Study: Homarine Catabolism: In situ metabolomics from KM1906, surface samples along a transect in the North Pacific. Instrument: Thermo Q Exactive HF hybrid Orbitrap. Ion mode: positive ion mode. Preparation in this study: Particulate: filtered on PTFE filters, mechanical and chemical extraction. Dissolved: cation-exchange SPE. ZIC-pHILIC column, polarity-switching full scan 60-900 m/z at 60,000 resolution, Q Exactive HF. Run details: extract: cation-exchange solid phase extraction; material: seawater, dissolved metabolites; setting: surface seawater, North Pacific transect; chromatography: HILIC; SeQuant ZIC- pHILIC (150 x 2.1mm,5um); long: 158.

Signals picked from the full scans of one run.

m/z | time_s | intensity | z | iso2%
227.264 | 671 | 1.6e4 | - | -
416.847 | 672 | 6.4e4 | - | -
352.909 | 672 | 5.6e4 | - | -
194.045 | 672 | 5.0e4 | - | -
282.118 | 672 | 3.2e4 | - | -
300.977 | 672 | 1.9e4 | - | -
375.887 | 672 | 1.6e4 | - | -
120.066 | 673 | 3.7e4 | - | -
151.097 | 673 | 2.0e4 | - | -
171.076 | 673 | 1.7e4 | - | -
169.058 | 675 | 6.6e4 | - | -
177.025 | 675 | 2.0e4 | - | -
133.061 | 676 | 9.4e4 | - | -
84.045 | 676 | 5.8e4 | - | -
120.056 | 676 | 3.4e4 | - | -
148.112 | 676 | 2.5e4 | - | -
156.991 | 676 | 2.3e4 | - | -
73.040 | 676 | 2.3e4 | - | -
116.002 | 676 | 1.9e4 | - | -
354.939 | 676 | 1.7e4 | - | -
186.149 | 676 | 1.7e4 | - | -
84.081 | 676 | 1.7e4 | - | -
294.877 | 676 | 1.7e4 | - | -
70.041 | 676 | 1.7e4 | - | -
97.051 | 676 | 1.7e4 | - | -
130.065 | 676 | 1.6e4 | - | -
96.056 | 677 | 4.5e4 | - | -
316.188 | 677 | 3.8e4 | - | -
216.097 | 677 | 3.6e4 | - | -
85.051 | 677 | 3.6e4 | - | -
183.160 | 677 | 2.9e4 | - | -
113.046 | 677 | 2.2e4 | - | -
105.070 | 677 | 2.1e4 | - | -
125.082 | 677 | 1.9e4 | - | -
136.076 | 677 | 1.8e4 | - | -
140.143 | 677 | 1.8e4 | - | -
368.097 | 677 | 1.8e4 | - | -
191.040 | 677 | 1.7e4 | - | -
116.082 | 677 | 1.6e4 | - | -
99.056 | 677 | 7.3e4 | - | -
206.102 | 677 | 6.1e4 | - | -
106.065 | 677 | 2.1e4 | - | -
102.067 | 677 | 2.0e4 | - | -
75.094 | 677 | 2.0e4 | - | -
169.086 | 677 | 1.9e4 | - | -
183.102 | 677 | 1.8e4 | - | -
209.153 | 677 | 1.7e4 | - | -
124.051 | 677 | 1.7e4 | - | -
88.051 | 678 | 3.8e4 | - | -
161.092 | 678 | 2.2e4 | - | -
353.936 | 678 | 1.6e4 | - | -
155.043 | 679 | 8.0e4 | - | -
108.081 | 679 | 2.8e4 | - | -
60.058 | 680 | 6.4e4 | - | -
556.988 | 680 | 2.9e4 | - | -
204.087 | 680 | 2.9e4 | - | -
161.128 | 680 | 2.3e4 | - | -
333.129 | 681 | 3.6e4 | - | -
277.098 | 681 | 2.9e4 | - | -
396.395 | 681 | 2.4e4 | - | -
358.201 | 681 | 2.2e4 | - | -
509.010 | 682 | 8.4e4 | - | -
570.985 | 682 | 2.9e4 | - | -
648.962 | 682 | 2.7e4 | - | -
391.011 | 682 | 2.2e4 | - | -
712.943 | 682 | 2.1e4 | - | -
198.149 | 682 | 1.8e4 | - | -
352.058 | 683 | 1.1e5 | - | -
419.001 | 683 | 4.7e4 | - | -
634.966 | 683 | 3.8e4 | - | -
398.023 | 683 | 3.6e4 | - | -
416.051 | 683 | 2.6e4 | - | -
172.097 | 683 | 2.0e4 | - | -
430.036 | 683 | 2.0e4 | - | -
128.082 | 683 | 1.6e4 | - | -
376.041 | 684 | 1.0e5 | - | -
354.099 | 684 | 3.9e4 | - | -
749.067 | 684 | 2.5e4 | - | -
475.999 | 684 | 2.4e4 | - | -
314.147 | 684 | 1.9e4 | - | -
787.053 | 684 | 1.9e4 | - | -
765.070 | 685 | 3.0e4 | - | -
168.029 | 685 | 1.8e4 | - | -
727.086 | 686 | 4.3e4 | - | -
374.040 | 686 | 3.5e4 | - | -
189.087 | 686 | 2.6e4 | - | -
140.037 | 686 | 2.5e4 | - | -
656.948 | 686 | 2.5e4 | - | -
137.082 | 686 | 2.3e4 | - | -
192.087 | 686 | 2.2e4 | - | -
155.118 | 686 | 2.1e4 | - | -
145.097 | 686 | 1.9e4 | - | -
530.992 | 687 | 6.0e4 | - | -
705.104 | 687 | 4.3e4 | - | -
230.065 | 687 | 2.6e4 | - | -
510.011 | 687 | 2.5e4 | - | -
377.042 | 687 | 2.1e4 | - | -
272.143 | 687 | 2.1e4 | - | -
496.979 | 687 | 1.9e4 | - | -
564.144 | 687 | 1.8e4 | - | -
115.087 | 687 | 1.8e4 | - | -
805.063 | 687 | 1.6e4 | - | -
261.121 | 688 | 6.4e4 | - | -
578.971 | 688 | 2.2e4 | - | -
86.097 | 688 | 1.9e4 | - | -
158.096 | 688 | 1.8e4 | - | -
77.039 | 689 | 3.2e4 | - | -
127.087 | 690 | 1.9e4 | - | -
191.111 | 690 | 1.7e4 | - | -
180.102 | 690 | 1.6e4 | - | -
357.098 | 690 | 1.6e4 | - | -
195.122 | 690 | 2.0e4 | - | -
309.108 | 690 | 2.0e4 | - | -
144.081 | 690 | 1.9e4 | - | -
227.261 | 690 | 1.8e4 | - | -
112.095 | 690 | 1.6e4 | - | -
86.035 | 691 | 1.9e4 | - | -
182.045 | 691 | 1.6e4 | - | -
103.051 | 692 | 9.6e4 | - | -
294.877 | 692 | 1.8e4 | - | -
160.181 | 692 | 1.7e4 | - | -
536.781 | 692 | 1.6e4 | - | -
152.128 | 692 | 1.6e4 | - | -
89.108 | 693 | 1.1e5 | - | -
93.070 | 693 | 1.7e4 | - | -
129.091 | 694 | 1.9e4 | - | -
72.045 | 696 | 4.5e4 | - | -
181.011 | 696 | 2.5e4 | - | -
153.077 | 696 | 2.1e4 | - | -
88.040 | 696 | 2.1e4 | - | -
131.082 | 696 | 2.0e4 | - | -
151.096 | 697 | 2.1e4 | - | -
384.403 | 697 | 1.6e4 | - | -
117.066 | 698 | 6.9e4 | - | -
101.108 | 698 | 4.1e4 | - | -
266.180 | 698 | 1.7e4 | - | -
139.988 | 698 | 1.6e4 | - | -
150.014 | 699 | 8.2e4 | - | -
186.185 | 699 | 2.5e4 | - | -
574.853 | 699 | 2.1e4 | - | -
105.043 | 700 | 6.8e4 | - | -
115.050 | 700 | 1.8e4 | - | -
87.045 | 701 | 2.0e4 | - | -
80.948 | 701 | 1.7e4 | - | -
210.097 | 701 | 1.7e4 | - | -
460.854 | 701 | 1.7e4 | - | -
553.871 | 701 | 1.6e4 | - | -
60.058 | 702 | 6.4e4 | - | -
125.038 | 702 | 2.1e4 | - | -
204.053 | 702 | 1.6e4 | - | -
183.040 | 703 | 1.9e4 | - | -
393.958 | 703 | 1.7e4 | - | -
315.950 | 704 | 2.1e4 | - | -
480.862 | 704 | 2.1e4 | - | -
360.180 | 704 | 1.7e4 | - | -
159.996 | 705 | 1.9e4 | - | -
630.848 | 705 | 1.6e4 | - | -
120.003 | 706 | 7.3e4 | - | -
280.900 | 706 | 3.5e4 | - | -
456.883 | 706 | 2.4e4 | - | -
154.017 | 706 | 2.2e4 | - | -
66.035 | 707 | 1.7e4 | - | -
89.060 | 708 | 1.8e4 | - | -
60.058 | 709 | 5.5e4 | - | -
279.903 | 709 | 4.3e4 | - | -
278.995 | 709 | 2.6e4 | - | -
196.039 | 709 | 1.7e4 | - | -
185.154 | 709 | 1.7e4 | - | -
366.109 | 710 | 2.3e4 | - | -
383.876 | 710 | 1.6e4 | - | -
149.064 | 711 | 2.6e4 | - | -
252.045 | 712 | 1.8e4 | - | -
478.865 | 713 | 8.2e4 | - | -
84.045 | 713 | 6.9e4 | - | -
102.055 | 713 | 3.3e4 | - | -
203.114 | 713 | 2.1e4 | - | -
176.139 | 713 | 2.1e4 | - | -
316.954 | 713 | 1.8e4 | - | -
192.024 | 714 | 6.7e4 | - | -
201.033 | 714 | 2.6e4 | - | -
360.150 | 714 | 2.4e4 | - | -
125.082 | 714 | 2.3e4 | - | -
130.061 | 715 | 1.7e4 | - | -
130.050 | 716 | 9.7e4 | - | -
214.006 | 716 | 2.5e4 | - | -
166.064 | 716 | 1.7e4 | - | -
129.077 | 717 | 2.5e4 | - | -
413.872 | 717 | 1.8e4 | - | -
141.074 | 717 | 1.6e4 | - | -
112.095 | 717 | 1.6e4 | - | -
476.891 | 718 | 1.9e4 | - | -
460.854 | 718 | 1.7e4 | - | -
107.061 | 718 | 1.7e4 | - | -
124.041 | 718 | 1.6e4 | - | -
381.297 | 718 | 1.6e4 | - | -
256.165 | 718 | 1.6e4 | - | -
300.885 | 719 | 7.8e4 | - | -
118.061 | 719 | 7.7e4 | - | -
77.039 | 719 | 2.9e4 | - | -
300.977 | 719 | 2.3e4 | - | -
375.887 | 719 | 2.1e4 | - | -
322.867 | 719 | 1.7e4 | - | -
316.023 | 719 | 1.6e4 | - | -
162.053 | 719 | 5.0e4 | - | -
285.119 | 719 | 2.2e4 | - | -
313.983 | 719 | 2.1e4 | - | -
261.952 | 719 | 2.0e4 | - | -
100.040 | 719 | 1.8e4 | - | -
227.264 | 719 | 1.7e4 | - | -
109.065 | 719 | 1.6e4 | - | -
176.103 | 720 | 8.4e4 | - | -
322.910 | 720 | 4.8e4 | - | -
353.906 | 720 | 2.9e4 | - | -
473.897 | 720 | 2.8e4 | - | -
210.196 | 720 | 1.9e4 | - | -
338.870 | 721 | 5.0e4 | - | -
157.028 | 721 | 2.3e4 | - | -
168.029 | 721 | 1.6e4 | - | -
382.877 | 722 | 5.3e4 | - | -
220.925 | 722 | 2.1e4 | - | -
152.128 | 722 | 1.7e4 | - | -
183.975 | 722 | 1.7e4 | - | -
417.847 | 722 | 1.6e4 | - | -
274.894 | 723 | 2.2e4 | - | -
318.896 | 723 | 1.8e4 | - | -
198.085 | 724 | 6.2e4 | - | -
159.076 | 724 | 5.8e4 | - | -
239.970 | 724 | 1.8e4 | - | -
132.102 | 725 | 1.0e5 | - | -
452.881 | 726 | 1.9e4 | - | -
319.930 | 726 | 1.7e4 | - | -
140.959 | 727 | 7.1e4 | - | -
137.984 | 727 | 6.4e4 | - | -
240.918 | 727 | 5.5e4 | - | -
178.009 | 727 | 5.3e4 | - | -
378.862 | 727 | 5.0e4 | - | -
294.972 | 727 | 4.5e4 | - | -
358.877 | 727 | 3.5e4 | - | -
210.040 | 727 | 3.5e4 | - | -
180.049 | 727 | 3.4e4 | - | -
275.928 | 727 | 3.3e4 | - | -
402.884 | 727 | 3.3e4 | - | -
438.829 | 727 | 2.9e4 | - | -
158.067 | 727 | 2.1e4 | - | -
204.930 | 727 | 1.7e4 | - | -
93.070 | 727 | 1.7e4 | - | -
127.112 | 727 | 1.7e4 | - | -
134.045 | 728 | 9.7e4 | - | -
397.916 | 728 | 4.1e4 | - | -
199.991 | 728 | 2.2e4 | - | -
162.076 | 728 | 2.1e4 | - | -
124.041 | 728 | 1.7e4 | - | -
159.065 | 729 | 1.9e4 | - | -
294.877 | 729 | 1.6e4 | - | -
422.869 | 730 | 2.1e4 | - | -
329.280 | 730 | 1.7e4 | - | -
147.080 | 732 | 1.6e4 | - | -
144.927 | 733 | 6.5e4 | - | -
360.852 | 733 | 2.1e4 | - | -
234.918 | 734 | 5.1e4 | - | -
202.922 | 734 | 3.9e4 | - | -
99.067 | 734 | 1.9e4 | - | -
140.021 | 734 | 1.9e4 | - | -
168.946 | 734 | 7.3e4 | - | -
268.249 | 734 | 3.2e4 | - | -
315.920 | 734 | 2.6e4 | - | -
321.914 | 734 | 1.7e4 | - | -
252.045 | 734 | 1.6e4 | - | -
354.939 | 734 | 1.6e4 | - | -
162.929 | 735 | 4.5e4 | - | -
142.948 | 735 | 1.7e4 | - | -
206.102 | 735 | 1.6e4 | - | -
238.107 | 739 | 2.9e4 | - | -
314.147 | 739 | 1.6e4 | - | -
77.039 | 741 | 3.0e4 | - | -
211.042 | 742 | 6.4e4 | - | -
124.041 | 742 | 1.9e4 | - | -
227.262 | 743 | 1.9e4 | - | -
228.997 | 744 | 4.5e4 | - | -
462.123 | 744 | 2.7e4 | - | -
224.014 | 744 | 2.4e4 | - | -
362.970 | 744 | 1.7e4 | - | -
162.998 | 744 | 1.7e4 | - | -
98.072 | 745 | 1.1e5 | - | -
520.176 | 745 | 3.2e4 | - | -
333.038 | 745 | 3.1e4 | - | -
649.107 | 745 | 2.9e4 | - | -
265.041 | 745 | 2.1e4 | - | -
755.044 | 745 | 2.0e4 | - | -
212.165 | 745 | 1.7e4 | - | -
174.040 | 745 | 1.7e4 | - | -
227.081 | 745 | 1.6e4 | - | -
185.154 | 745 | 1.6e4 | - | -
543.161 | 746 | 6.1e4 | - | -
260.055 | 746 | 5.6e4 | 1 | -
400.221 | 746 | 4.6e4 | - | -
392.116 | 746 | 1.9e4 | - | -
136.062 | 746 | 1.8e4 | - | -
379.150 | 747 | 1.0e5 | - | -
434.137 | 747 | 4.4e4 | - | -
337.153 | 747 | 4.1e4 | - | -
89.042 | 747 | 3.1e4 | - | -
202.032 | 747 | 3.0e4 | - | -
176.066 | 747 | 2.6e4 | - | -
460.125 | 747 | 2.0e4 | - | -
354.060 | 747 | 1.7e4 | - | -
315.301 | 747 | 1.7e4 | - | -
588.234 | 748 | 6.2e4 | - | -
60.058 | 748 | 5.9e4 | - | -
726.347 | 748 | 4.4e4 | - | -
374.194 | 748 | 4.3e4 | - | -
375.139 | 748 | 4.2e4 | - | -
515.163 | 748 | 3.4e4 | - | -
455.123 | 748 | 2.7e4 | - | -
815.283 | 748 | 2.2e4 | - | -
168.026 | 748 | 1.8e4 | - | -
360.323 | 748 | 1.8e4 | - | -
149.117 | 748 | 1.6e4 | - | -
730.299 | 749 | 4.9e4 | - | -
311.056 | 749 | 4.3e4 | - | -
243.059 | 749 | 3.4e4 | - | -
548.165 | 749 | 2.7e4 | - | -
435.104 | 749 | 1.7e4 | - | -
370.183 | 749 | 1.7e4 | - | -
208.049 | 749 | 2.0e4 | - | -
477.104 | 749 | 1.9e4 | - | -
101.116 | 749 | 1.6e4 | - | -
378.150 | 750 | 4.1e4 | - | -
527.187 | 750 | 2.7e4 | - | -
92.071 | 750 | 2.3e4 | - | -
202.180 | 750 | 2.2e4 | - | -
264.007 | 750 | 2.0e4 | - | -
360.180 | 750 | 1.8e4 | - | -
66.034 | 750 | 1.7e4 | - | -
571.151 | 751 | 1.1e5 | - | -
176.078 | 751 | 2.1e4 | - | -
481.120 | 752 | 1.8e4 | - | -
418.159 | 752 | 1.7e4 | - | -
261.143 | 752 | 1.6e4 | - | -
549.169 | 753 | 1.1e5 | - | -
544.214 | 753 | 5.8e4 | - | -
172.024 | 753 | 3.9e4 | - | -
483.110 | 754 | 5.5e4 | - | -
190.057 | 754 | 4.5e4 | - | -
593.133 | 754 | 3.0e4 | - | -
570.146 | 754 | 2.6e4 | - | -
433.103 | 754 | 2.6e4 | - | -
545.110 | 754 | 2.0e4 | - | -
252.045 | 754 | 1.9e4 | - | -
398.124 | 755 | 2.6e4 | - | -
236.039 | 755 | 2.6e4 | - | -
170.154 | 755 | 1.6e4 | - | -
212.212 | 755 | 1.6e4 | - | -
278.969 | 756 | 2.1e4 | - | -
238.976 | 757 | 6.8e4 | - | -
258.021 | 757 | 3.0e4 | - | -
357.098 | 757 | 1.8e4 | - | -
232.968 | 757 | 1.7e4 | - | -
186.149 | 758 | 1.8e4 | - | -
412.942 | 758 | 1.8e4 | - | -
204.032 | 759 | 2.2e4 | - | -
215.988 | 759 | 2.2e4 | - | -
384.403 | 759 | 1.9e4 | - | -
139.050 | 759 | 1.6e4 | - | -
183.040 | 760 | 2.2e4 | - | -
124.041 | 760 | 1.6e4 | - | -
212.055 | 762 | 2.2e4 | - | -
470.938 | 762 | 1.8e4 | - | -
129.077 | 763 | 2.3e4 | - | -
329.280 | 763 | 1.8e4 | - | -
122.006 | 764 | 3.0e4 | - | -
314.146 | 764 | 1.8e4 | - | -
378.862 | 766 | 4.3e4 | - | -
274.910 | 766 | 2.2e4 | - | -
357.880 | 766 | 2.1e4 | - | -
316.954 | 766 | 1.6e4 | - | -
112.062 | 766 | 9.2e4 | - | -
116.002 | 766 | 2.5e4 | - | -
280.900 | 766 | 2.5e4 | - | -
358.877 | 766 | 1.9e4 | - | -
60.058 | 767 | 5.6e4 | - | -
96.056 | 767 | 2.9e4 | - | -
69.045 | 767 | 2.3e4 | - | -
438.829 | 767 | 2.2e4 | - | -
117.102 | 767 | 1.6e4 | - | -
107.061 | 768 | 1.7e4 | - | -
318.896 | 769 | 1.6e4 | - | -
144.081 | 770 | 1.9e4 | - | -
322.867 | 771 | 2.0e4 | - | -
234.918 | 772 | 6.4e4 | - | -
314.886 | 772 | 1.6e4 | - | -
660.816 | 772 | 1.6e4 | - | -
140.959 | 773 | 6.0e4 | - | -
279.903 | 773 | 3.7e4 | - | -
77.039 | 773 | 3.4e4 | - | -
115.087 | 773 | 1.7e4 | - | -
274.894 | 774 | 2.3e4 | - | -
227.266 | 774 | 1.7e4 | - | -
375.887 | 774 | 1.6e4 | - | -
218.936 | 775 | 1.1e5 | - | -
